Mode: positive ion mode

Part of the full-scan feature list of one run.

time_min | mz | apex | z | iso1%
15.63 | 524.499 | 5.7e1 | - | -
15.63 | 594.588 | 5.2e1 | - | -
15.63 | 581.574 | 3.2e1 | - | -
15.63 | 570.462 | 1.9e1 | - | -
15.63 | 597.606 | 1.8e1 | - | -
15.63 | 927.231 | 1.8e1 | - | -
15.63 | 665.405 | 1.7e1 | - | -
15.64 | 512.507 | 4.1e1 | - | -
15.64 | 383.257 | 3.9e1 | - | -
15.64 | 646.617 | 3.7e1 | - | -
15.64 | 624.631 | 3.2e1 | - | -
15.64 | 647.607 | 2.9e1 | - | -
15.64 | 467.273 | 2.6e1 | - | -
15.64 | 676.654 | 2.6e1 | - | -
15.64 | 182.188 | 2.3e1 | - | -
15.64 | 523.485 | 2.2e1 | - | -
15.64 | 694.712 | 1.8e1 | - | -
15.64 | 704.707 | 1.6e1 | - | -
15.64 | 636.634 | 4.3e1 | - | -
15.64 | 588.546 | 3.9e1 | - | -
15.64 | 621.601 | 3.3e1 | - | -
15.64 | 649.397 | 3.1e1 | - | -
15.64 | 664.647 | 3.0e1 | - | -
15.64 | 429.402 | 2.5e1 | - | -
15.64 | 632.402 | 1.8e1 | - | -
15.64 | 424.350 | 1.8e1 | - | -
15.65 | 538.522 | 5.9e1 | - | -
15.65 | 142.989 | 3.2e1 | - | -
15.65 | 799.515 | 2.5e1 | - | -
15.65 | 700.647 | 2.1e1 | - | -
15.65 | 544.471 | 1.8e1 | - | -
15.65 | 117.963 | 1.7e1 | - | -
15.66 | 140.996 | 6.5e1 | - | -
15.66 | 580.577 | 5.5e1 | - | -
15.66 | 648.635 | 4.4e1 | - | -
15.66 | 223.990 | 3.7e1 | - | -
15.66 | 619.586 | 3.5e1 | - | -
15.66 | 496.477 | 2.5e1 | - | -
15.66 | 589.533 | 2.3e1 | - | -
15.66 | 645.608 | 2.2e1 | - | -
15.67 | 596.605 | 3.1e1 | - | -
15.67 | 511.497 | 2.1e1 | - | -
15.67 | 484.476 | 2.0e1 | - | -
15.68 | 566.551 | 5.7e1 | - | -
15.68 | 540.537 | 5.5e1 | - | -
15.68 | 577.543 | 4.3e1 | - | -
15.68 | 794.539 | 2.0e1 | - | -
15.68 | 629.557 | 1.7e1 | - | -
15.68 | 561.513 | 1.6e1 | - | -
15.69 | 564.541 | 6.2e1 | 1 | 53
15.69 | 610.618 | 4.4e1 | - | -
15.69 | 602.544 | 3.9e1 | - | -
15.69 | 526.538 | 3.3e1 | - | -
15.69 | 245.882 | 3.1e1 | - | -
15.69 | 484.395 | 2.9e1 | - | -
15.69 | 704.692 | 2.0e1 | - | -
15.69 | 663.457 | 1.7e1 | - | -
15.69 | 638.628 | 4.4e1 | - | -
15.69 | 182.962 | 4.1e1 | - | -
15.69 | 574.525 | 3.8e1 | - | -
15.69 | 660.639 | 3.8e1 | - | -
15.69 | 505.180 | 2.1e1 | - | -
15.69 | 703.684 | 1.7e1 | - | -
15.69 | 286.911 | 1.7e1 | - | -
15.70 | 589.543 | 2.9e1 | - | -
15.70 | 609.605 | 2.6e1 | - | -
15.71 | 385.340 | 4.9e1 | - | -
15.71 | 646.611 | 4.4e1 | - | -
15.71 | 642.567 | 2.9e1 | - | -
15.71 | 708.671 | 2.7e1 | - | -
15.71 | 566.429 | 2.5e1 | - | -
15.72 | 572.404 | 5.7e1 | - | -
15.72 | 650.637 | 4.4e1 | - | -
15.72 | 510.486 | 4.3e1 | - | -
15.72 | 413.266 | 3.2e1 | - | -
15.72 | 730.691 | 2.0e1 | - | -
15.72 | 335.274 | 1.6e1 | - | -
15.73 | 578.556 | 6.2e1 | - | -
15.73 | 620.603 | 6.2e1 | - | -
15.73 | 590.561 | 6.2e1 | - | -
15.73 | 471.251 | 5.9e1 | - | -
15.73 | 562.526 | 5.4e1 | - | -
15.73 | 531.389 | 5.0e1 | - | -
15.73 | 678.669 | 3.7e1 | - | -
15.73 | 498.504 | 3.7e1 | - | -
15.73 | 146.980 | 3.3e1 | - | -
15.73 | 586.526 | 2.7e1 | - | -
15.73 | 732.702 | 1.8e1 | - | -
15.73 | 487.347 | 1.6e1 | - | -
15.74 | 552.542 | 6.2e1 | 1 | 51
15.74 | 622.619 | 5.3e1 | - | -
15.74 | 186.976 | 3.8e1 | - | -
15.74 | 600.532 | 3.0e1 | - | -
15.75 | 560.516 | 3.1e1 | - | -
15.75 | 628.564 | 3.1e1 | - | -
15.75 | 535.500 | 2.6e1 | - | -
15.75 | 541.544 | 2.3e1 | - | -
15.75 | 593.579 | 4.4e1 | - | -
15.75 | 595.583 | 3.3e1 | - | -
15.75 | 453.778 | 2.8e1 | - | -
